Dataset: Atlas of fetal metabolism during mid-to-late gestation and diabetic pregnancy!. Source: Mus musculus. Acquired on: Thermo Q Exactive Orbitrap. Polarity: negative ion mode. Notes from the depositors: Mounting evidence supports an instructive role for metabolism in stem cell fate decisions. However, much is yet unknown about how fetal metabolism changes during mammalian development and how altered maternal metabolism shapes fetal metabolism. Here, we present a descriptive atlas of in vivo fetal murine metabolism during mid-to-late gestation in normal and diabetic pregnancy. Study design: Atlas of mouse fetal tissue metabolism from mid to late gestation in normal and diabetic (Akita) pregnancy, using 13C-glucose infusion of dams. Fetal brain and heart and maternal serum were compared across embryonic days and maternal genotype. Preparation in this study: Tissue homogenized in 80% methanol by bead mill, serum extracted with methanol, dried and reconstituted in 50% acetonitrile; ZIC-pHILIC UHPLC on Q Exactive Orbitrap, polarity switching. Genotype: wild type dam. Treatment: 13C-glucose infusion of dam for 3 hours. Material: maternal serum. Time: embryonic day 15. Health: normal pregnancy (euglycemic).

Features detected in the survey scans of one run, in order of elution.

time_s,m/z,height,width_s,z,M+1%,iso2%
450,183.0298,9.9e4,18,-,-,-
450,292.1329,9.6e4,12,-,-,-
450,137.0063,8.8e4,18,-,-,-
450,269.0971,8.2e4,16,-,-,-
450,146.1106,7.5e4,18,-,-,-
450,417.1859,7.3e4,30,-,-,-
453,193.0340,4.1e5,46,-,-,-
453,547.1657,3.8e5,37,1,43,-
453,145.0805,3.5e5,15,-,-,-
453,293.0978,3.0e5,12,-,-,-
453,272.1072,2.8e5,21,-,-,-
453,549.1728,1.9e5,34,-,-,-
453,167.0421,1.8e5,21,-,-,-
453,122.0010,1.2e5,27,-,-,-
453,161.0552,1.1e5,12,-,-,-
453,257.0766,1.1e5,12,-,-,-
453,299.1171,9.1e4,27,-,-,-
453,559.2064,8.9e4,34,-,-,-
453,249.0538,8.6e4,12,-,-,-
456,365.1189,3.1e5,15,-,-,-
456,263.0081,2.7e5,12,-,-,-
456,168.0229,2.6e5,12,-,-,-
456,273.0063,2.5e5,21,-,-,-
456,217.0815,2.4e5,18,-,-,-
456,144.0047,2.0e5,30,-,-,-
456,225.0980,2.0e5,27,-,-,-
456,371.0814,1.7e5,24,-,-,-
456,444.1702,1.4e5,18,-,-,-
456,171.0177,1.2e5,24,-,-,-
456,275.0453,1.0e5,52,-,-,-
456,191.0547,8.8e4,18,-,-,-
456,264.1077,7.2e4,15,-,-,-
459,460.0977,3.6e5,15,-,-,-
459,147.0281,2.7e5,73,-,-,-
459,291.1525,2.4e5,15,-,-,-
459,341.1078,1.1e5,15,-,-,-
459,681.0457,7.6e4,27,-,-,-
462,578.1483,2.8e5,18,-,-,-
462,514.1078,2.6e5,18,-,-,-
462,461.0816,2.0e5,24,-,-,-
462,513.0840,1.8e5,12,-,-,-
462,73.2299,1.8e5,18,-,-,-
462,587.0881,1.4e5,12,-,-,-
462,805.1339,1.4e5,12,-,-,-
462,584.1720,1.3e5,27,-,-,-
462,91.0205,7.3e4,141,-,-,-
462,540.1151,7.2e4,21,-,-,-
465,462.0659,2.1e5,18,-,-,-
465,291.1089,1.9e5,36,-,-,-
465,90.9697,1.5e5,24,-,-,-
465,545.1024,1.5e5,15,-,-,-
465,182.9357,1.4e5,81,-,-,-
465,203.1025,8.1e4,30,-,-,-
468,73.2306,4.3e5,15,-,-,-
468,329.1077,3.8e5,28,-,-,-
468,72.7706,3.7e5,33,-,-,-
468,80.1197,3.5e5,15,-,-,-
468,123.0416,3.4e5,30,-,-,-
468,164.0379,3.4e5,21,-,-,-
468,291.1477,3.2e5,21,-,-,-
468,329.0609,2.8e5,21,-,-,-
468,329.5311,2.7e5,18,-,-,-
468,725.0577,2.7e5,18,-,-,-
468,616.0949,2.7e5,21,1,37,-
468,311.0178,2.2e5,24,-,-,-
468,839.1279,2.1e5,18,-,-,-
468,91.2424,1.8e5,15,-,-,-
468,71.4545,1.8e5,18,-,-,-
468,284.0314,1.8e5,24,-,-,-
468,183.9906,1.3e5,21,-,-,-
468,272.0318,1.1e5,21,-,-,-
468,80.2311,9.5e4,12,-,-,-
468,269.0085,9.5e4,18,-,-,-
468,73.3420,9.4e4,12,-,-,-
468,140.0006,8.6e4,21,-,-,-
468,199.1688,6.8e4,49,-,-,-
468,143.0807,6.3e4,34,-,-,-
471,337.0184,4.1e5,24,-,-,-
471,816.0946,3.8e5,15,2,68,-
471,583.1714,3.7e5,30,-,-,-
471,169.9749,3.4e5,24,-,-,-
471,663.0579,3.4e5,18,-,-,-
471,168.0048,3.2e5,21,-,-,-
471,896.9006,1.9e5,27,2,101,-
471,823.1507,1.8e5,18,1,55,-
471,244.0002,1.7e5,21,-,-,-
471,459.1200,1.7e5,21,-,-,-
471,981.1121,1.7e5,15,-,-,-
471,145.5381,1.4e5,24,-,-,-
471,164.5333,1.3e5,24,-,-,-
471,576.0893,1.2e5,15,-,-,-
471,114.0542,7.7e4,49,-,-,-
471,827.0804,7.7e4,18,-,-,-
471,77.2962,5.9e4,12,-,-,-
474,496.0423,3.8e5,28,-,-,-
474,156.0140,3.3e5,12,-,-,-
474,164.0003,2.9e5,21,-,-,-
474,329.0671,2.7e5,28,-,-,-
474,273.0721,2.5e5,33,-,-,-
474,164.0236,2.2e5,24,-,-,-
